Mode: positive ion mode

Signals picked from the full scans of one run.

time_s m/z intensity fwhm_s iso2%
43 413.880 2.1e2 4 -
43 672.821 1.3e2 3 -
43 415.881 9.4e1 4 -
46 351.820 4.8e2 2 -
46 610.718 8.2e1 2 -
47 526.752 2.7e2 3 -
47 442.795 1.9e2 3 -
47 546.727 1.5e2 3 -
47 712.648 1.2e2 3 -
47 358.837 7.2e1 3 -
47 716.609 3.6e2 2 -
47 718.609 2.7e2 2 -
47 800.571 2.2e2 3 -
47 274.875 1.9e2 4 -
47 802.569 1.8e2 2 -
47 886.531 1.5e2 2 -
47 970.490 1.3e2 2 -
47 804.567 7.9e1 2 -
48 290.842 2.5e3 3 -
48 206.877 1.6e3 3 -
48 542.726 1.1e3 3 -
48 122.921 1.0e3 3 -
48 458.766 9.5e2 4 44
48 292.846 8.7e2 3 -
48 208.884 5.3e2 3 -
48 212.846 4.3e2 4 -
48 634.646 2.5e2 2 -
48 124.923 2.1e2 3 -
48 626.691 1.9e2 3 -
48 794.614 1.7e2 3 -
48 374.807 1.7e2 3 -
48 1122.448 9.4e1 3 -
48 952.508 8.6e1 2 -
48 376.806 8.5e1 3 -
49 112.895 4.2e2 2 -
50 185.033 2.2e2 4 -
50 204.870 1.7e2 2 -
50 171.015 1.2e2 2 -
50 340.804 1.0e2 2 -
50 174.892 1.3e2 6 -
50 184.073 1.1e2 2 -
50 348.773 9.9e1 3 -
51 310.819 8.4e1 3 -
51 130.046 4.9e2 4 -
51 102.054 1.5e2 3 -
51 186.019 1.1e2 3 -
52 147.075 3.2e2 3 -
52 104.070 1.0e2 2 -
52 215.018 1.0e2 4 -
53 219.026 1.4e2 5 -
54 138.053 2.9e2 3 -
54 381.078 2.1e2 2 -
55 263.013 7.1e2 10 -
55 293.061 5.6e2 2 -
55 148.060 2.5e2 5 -
55 265.018 8.9e1 3 -
56 543.128 1.1e3 3 -
56 325.112 5.0e2 3 -
56 116.070 2.6e2 3 -
56 490.177 2.5e2 4 -
56 545.137 1.4e2 3 -
56 867.254 8.7e1 2 -
56 348.067 7.6e2 3 -
56 383.079 6.6e2 5 -
56 276.117 4.4e2 2 -
56 127.038 2.7e2 4 -
56 145.049 2.0e2 2 -
56 123.053 1.2e2 2 -
56 163.060 1.1e2 3 -
56 712.198 9.3e1 2 -
56 576.098 7.9e1 4 -
56 885.246 7.2e1 2 -
57 381.056 3.1e3 3 -
57 382.078 8.8e2 6 -
57 723.196 3.8e2 4 -
57 365.104 3.2e2 5 -
57 738.146 1.8e2 4 17
57 1065.307 1.6e2 3 -
57 484.116 1.1e2 2 -
57 503.206 1.7e2 3 -
57 396.033 8.8e1 8 -
57 643.172 8.3e1 4 -
58 460.204 1.7e2 3 -
58 859.122 8.8e1 5 -
59 118.085 1.5e2 5 -
59 517.003 1.3e2 6 -
60 277.031 1.5e2 9 -
70 242.990 1.5e2 8 -
72 276.119 7.6e1 5 -
78 118.085 1.6e2 4 -
78 484.113 1.4e2 4 -
79 348.067 8.8e2 2 -
79 277.032 1.4e2 6 -
79 161.089 1.0e2 4 -
80 185.007 1.1e2 7 -
82 381.075 9.2e1 4 -
85 133.032 8.9e1 5 -
85 150.058 1.4e2 5 -
89 169.012 2.1e2 6 -
90 242.990 1.8e2 7 -
90 222.063 8.7e1 6 -
90 113.023 7.4e1 6 -
91 440.982 8.0e1 6 -
92 437.974 2.7e2 5 -
92 129.017 2.1e2 6 -
92 438.980 1.7e2 5 -
92 393.982 3.1e2 5 -
92 139.002 1.9e2 7 -
96 337.090 1.1e2 7 -
107 165.051 4.0e2 5 -
107 123.042 4.0e2 5 -
108 643.164 2.6e2 3 -
108 514.127 1.0e2 4 -
108 322.586 1.3e2 4 -
108 130.049 9.3e1 8 -
109 332.135 2.5e2 4 -
112 182.076 6.1e2 3 -
112 165.051 4.3e2 5 -
112 484.112 1.4e2 3 -
112 308.084 1.2e2 3 -
112 183.085 1.0e2 3 -
112 147.043 8.6e1 4 -
113 307.076 4.4e2 3 -
113 613.156 2.9e2 3 15
113 136.074 2.2e2 4 -
113 346.054 9.8e1 4 -
113 101.022 1.4e2 4 -
113 307.583 1.2e2 5 -
113 289.972 9.3e1 3 -
113 355.073 8.1e1 5 -
116 158.961 8.0e1 22 -
117 348.069 2.3e2 4 -
117 132.098 3.8e2 3 -
119 269.107 2.2e2 3 -
119 136.061 2.2e2 3 -
122 132.096 5.7e2 2 -
122 152.056 9.6e1 3 -
123 133.106 7.2e1 3 -
127 346.111 1.4e2 3 -
129 229.155 1.0e2 5 -
153 167.089 1.6e2 3 -
153 121.084 9.9e1 3 -
160 281.151 8.5e1 3 -
162 220.118 2.4e2 3 -
163 404.147 9.0e1 8 -
164 219.135 9.8e1 3 -
167 130.966 7.6e1 72 -
176 474.168 2.9e2 3 -
184 501.121 1.1e2 2 -
186 235.141 1.3e2 2 -
188 448.191 3.5e2 3 -
188 158.961 1.3e2 71 -
191 189.070 1.2e2 3 -
193 307.172 9.1e1 4 -
195 561.236 1.8e2 3 -
196 158.959 1.2e2 4 -
200 231.168 1.4e2 3 -
205 128.952 7.7e1 71 -
214 438.188 8.8e1 7 -
216 581.139 4.5e3 3 -
216 1161.275 1.1e2 4 -
216 608.097 8.9e1 2 -
219 177.054 9.6e1 4 -
226 408.179 1.1e2 3 -
227 595.159 1.7e2 4 -
227 634.056 1.1e2 7 -
228 582.148 2.8e3 4 6
228 1161.287 2.3e2 3 23
228 613.138 1.6e2 4 -
228 1214.202 1.3e2 3 -
228 579.133 1.3e2 6 -
228 1741.433 1.2e2 2 -
228 680.058 8.4e1 6 -
228 607.603 7.8e1 4 -
228 681.073 7.1e1 5 -
228 563.136 1.6e2 7 -
228 608.102 1.1e2 5 -
229 406.162 1.1e2 10 -
231 408.177 1.1e2 2 -
231 581.137 4.9e3 4 -
231 245.185 1.1e2 2 -
232 580.134 1.1e2 3 -
233 1145.296 8.5e1 2 -
233 565.143 4.5e3 3 -
233 566.153 1.5e3 3 5
233 547.138 1.2e2 5 -
235 612.160 2.6e3 4 6
235 449.108 2.0e2 2 -
235 633.136 1.1e2 4 -
236 664.068 2.2e2 4 -
236 665.080 1.6e2 3 -
236 643.148 1.3e2 3 -
236 1274.224 1.0e2 3 -
236 609.145 9.0e1 4 -
238 727.207 7.8e1 3 -
240 595.163 1.4e2 3 -
240 130.967 7.4e1 11 -
241 337.052 8.0e1 5 -
241 209.150 7.2e1 5 -
243 245.184 1.2e2 3 -
